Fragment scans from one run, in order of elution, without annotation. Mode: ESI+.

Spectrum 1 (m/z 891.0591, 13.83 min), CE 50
(820.4930, 39) / (767.4485, 74) / (749.4356, 38) / (724.3737, 34) / (662.7938, 36) / (654.3618, 100) / (593.3291, 40) / (554.3039, 30) / (553.3109, 51) / (524.2502, 42) / (467.1878, 44) / (466.2758, 38).

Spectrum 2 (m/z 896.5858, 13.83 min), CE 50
(775.0611, 100) / (440.7416, 76).

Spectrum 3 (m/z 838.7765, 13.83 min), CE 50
(228.4370, 100) / (155.0172, 81) / (110.0718, 87) / (100.7707, 68).

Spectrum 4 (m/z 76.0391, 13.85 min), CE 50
(76.0393, 100) / (73.3314, 50) / (48.0565, 44) / (42.2389, 48).

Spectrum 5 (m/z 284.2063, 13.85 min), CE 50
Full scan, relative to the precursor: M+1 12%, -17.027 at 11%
(265.1835, 75) / (95.0759, 100) / (57.9177, 94) / (54.0835, 77).

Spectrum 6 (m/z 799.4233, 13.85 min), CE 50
(479.3598, 100) / (428.7348, 99).

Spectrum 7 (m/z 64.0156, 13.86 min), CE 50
(60.6936, 100) / (57.3018, 78) / (57.0543, 69) / (55.4477, 80) / (55.0864, 80) / (52.6385, 77) / (52.3608, 80) / (48.2841, 81) / (48.0398, 75) / (47.8273, 81) / (47.1917, 75) / (47.1255, 83) / (46.6821, 76) / (45.0731, 81) / (44.9006, 81) / (44.1692, 83) / (43.7778, 85) / (41.5498, 74) / (40.1791, 99).

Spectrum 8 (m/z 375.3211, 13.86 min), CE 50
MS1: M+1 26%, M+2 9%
(306.3164, 74) / (291.4061, 65) / (228.4298, 100) / (210.8371, 54) / (94.5526, 64) / (94.3044, 62) / (94.1388, 60) / (64.9189, 58) / (54.1841, 62).

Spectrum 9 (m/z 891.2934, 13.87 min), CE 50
(886.4976, 46) / (858.1940, 37) / (795.4328, 47) / (772.4163, 41) / (767.4423, 91) / (750.4372, 47) / (655.3619, 62) / (654.3607, 100) / (553.3042, 46) / (405.2283, 36).

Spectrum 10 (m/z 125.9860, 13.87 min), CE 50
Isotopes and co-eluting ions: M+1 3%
(116.1361, 52) / (108.0444, 100) / (106.8902, 59) / (84.9603, 76).

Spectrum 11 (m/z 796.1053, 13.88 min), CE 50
(153.9945, 34) / (126.3107, 32) / (110.0714, 100) / (84.0803, 56).

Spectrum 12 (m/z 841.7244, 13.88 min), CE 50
(777.9282, 59) / (768.4446, 57) / (767.4451, 96) / (654.3595, 100) / (467.1939, 61).

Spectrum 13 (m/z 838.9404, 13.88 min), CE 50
(764.4828, 100) / (569.5606, 81) / (410.9568, 94) / (336.6508, 80) / (165.1167, 71) / (110.0718, 85).

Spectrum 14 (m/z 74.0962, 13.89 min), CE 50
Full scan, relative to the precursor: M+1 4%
(74.0964, 100) / (46.0651, 11).

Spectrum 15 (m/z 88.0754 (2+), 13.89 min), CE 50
(147.4140, 9) / (100.7561, 8) / (100.4034, 8) / (94.6457, 12) / (88.0757, 100) / (78.7056, 8) / (76.9545, 8) / (70.0650, 49) / (51.4454, 10) / (50.8041, 9) / (44.6904, 8) / (43.0544, 9) / (43.0179, 13).

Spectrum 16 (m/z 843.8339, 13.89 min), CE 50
(2052.7812, 100) / (1031.9260, 96).

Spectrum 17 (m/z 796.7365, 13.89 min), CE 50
(730.5970, 90) / (654.3605, 100) / (454.2856, 100).

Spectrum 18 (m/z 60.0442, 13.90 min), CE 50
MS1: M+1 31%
(60.0443, 100) / (43.0178, 40) / (42.0337, 2).

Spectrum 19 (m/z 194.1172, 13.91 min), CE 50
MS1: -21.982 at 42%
(194.1174, 50) / (135.0437, 100) / (107.0493, 17) / (73.9546, 10) / (58.0652, 37).

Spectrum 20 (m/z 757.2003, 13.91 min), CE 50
(431.9341, 100).

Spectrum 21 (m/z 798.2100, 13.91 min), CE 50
(663.2838, 41) / (624.3384, 37) / (172.0160, 29) / (129.1023, 39) / (110.8541, 32) / (110.0716, 100) / (86.0964, 61) / (84.0808, 56).

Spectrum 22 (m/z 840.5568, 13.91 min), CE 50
(402.8947, 100).

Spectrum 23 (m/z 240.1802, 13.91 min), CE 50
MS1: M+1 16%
(76.5286, 100) / (75.1313, 98) / (73.5562, 94) / (59.2890, 99).

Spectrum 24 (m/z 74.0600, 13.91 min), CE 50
(74.0600, 6) / (46.0651, 100).

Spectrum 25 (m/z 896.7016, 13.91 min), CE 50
(5304.6157, 93) / (5016.7764, 78) / (4435.8965, 100) / (2875.1899, 95) / (1144.8110, 68) / (1120.9508, 81) / (984.1479, 88).

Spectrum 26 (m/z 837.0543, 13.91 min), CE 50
(469.7652, 77) / (367.0580, 94) / (110.0715, 100).

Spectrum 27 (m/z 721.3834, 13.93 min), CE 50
(699.1133, 84) / (687.2736, 100) / (667.3629, 95) / (661.9523, 97) / (625.7859, 89) / (489.1525, 75) / (471.3978, 69) / (420.3882, 84) / (406.9650, 86) / (404.5497, 93).

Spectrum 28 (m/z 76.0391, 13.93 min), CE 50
(76.0396, 100) / (60.8667, 39).

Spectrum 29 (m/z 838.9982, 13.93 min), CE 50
(545.1121, 89) / (141.4446, 70) / (130.4242, 79) / (106.8118, 100).

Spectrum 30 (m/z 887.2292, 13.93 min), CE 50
(215.2716, 100) / (177.3945, 83) / (117.5934, 80).

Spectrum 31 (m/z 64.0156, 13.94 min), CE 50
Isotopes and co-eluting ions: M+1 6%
(57.2670, 100) / (53.4524, 88).

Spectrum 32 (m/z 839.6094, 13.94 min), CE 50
(328.8621, 58) / (228.4148, 74) / (201.1764, 53) / (170.3299, 57) / (110.0715, 100).

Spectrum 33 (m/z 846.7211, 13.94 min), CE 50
(748.5902, 100).

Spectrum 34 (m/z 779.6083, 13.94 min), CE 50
(383.4658, 66) / (248.9643, 76) / (195.1761, 71) / (139.9311, 72) / (123.8560, 71) / (113.9782, 79) / (113.0151, 80) / (84.0805, 100).

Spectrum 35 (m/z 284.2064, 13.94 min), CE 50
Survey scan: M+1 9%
(212.3745, 77) / (203.6788, 100) / (165.9185, 88) / (101.9278, 86) / (94.2497, 76) / (52.5112, 88).

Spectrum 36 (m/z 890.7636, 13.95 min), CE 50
(886.9012, 38) / (867.5159, 39) / (866.5039, 56) / (849.4725, 43) / (845.7668, 41) / (824.4357, 31) / (795.4207, 38) / (772.4254, 47) / (768.4479, 50) / (767.4453, 92) / (749.4464, 29) / (726.3833, 43) / (655.3765, 32) / (654.3585, 100) / (636.8447, 32) / (627.3548, 31) / (608.3210, 26) / (554.2871, 37) / (553.3076, 37) / (524.2457, 33) / (518.7999, 30) / (514.2693, 32) / (400.1618, 37).

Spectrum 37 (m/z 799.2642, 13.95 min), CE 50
(745.3851, 95) / (731.2792, 91) / (682.8833, 93) / (651.7549, 91) / (646.1396, 77) / (626.4755, 77) / (545.5633, 89) / (525.1328, 89) / (522.6341, 95) / (490.2065, 91) / (481.2822, 90) / (431.4304, 86) / (428.5792, 100) / (427.8903, 83) / (415.3918, 96).

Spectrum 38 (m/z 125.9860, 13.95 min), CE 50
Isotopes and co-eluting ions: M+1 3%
(108.0446, 100) / (100.0502, 34) / (84.9596, 54).

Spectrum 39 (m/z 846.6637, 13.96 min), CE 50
(822.8348, 86) / (789.4138, 91) / (767.4365, 100) / (759.0093, 80) / (669.4018, 83) / (666.7014, 90) / (602.7414, 81) / (561.8537, 88) / (553.1658, 80) / (476.1008, 81) / (470.6631, 91) / (407.2573, 86).

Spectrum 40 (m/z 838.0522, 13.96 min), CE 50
(228.4255, 100) / (126.2284, 90) / (115.5462, 68) / (88.5754, 68).

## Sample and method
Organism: Homo sapiens (uninfected)
MS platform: Thermo Orbitrap Exploris 240
Material: red blood cells
Time: 8 h
Health: uninfected
Treatment: vehicle (DMSO)
Run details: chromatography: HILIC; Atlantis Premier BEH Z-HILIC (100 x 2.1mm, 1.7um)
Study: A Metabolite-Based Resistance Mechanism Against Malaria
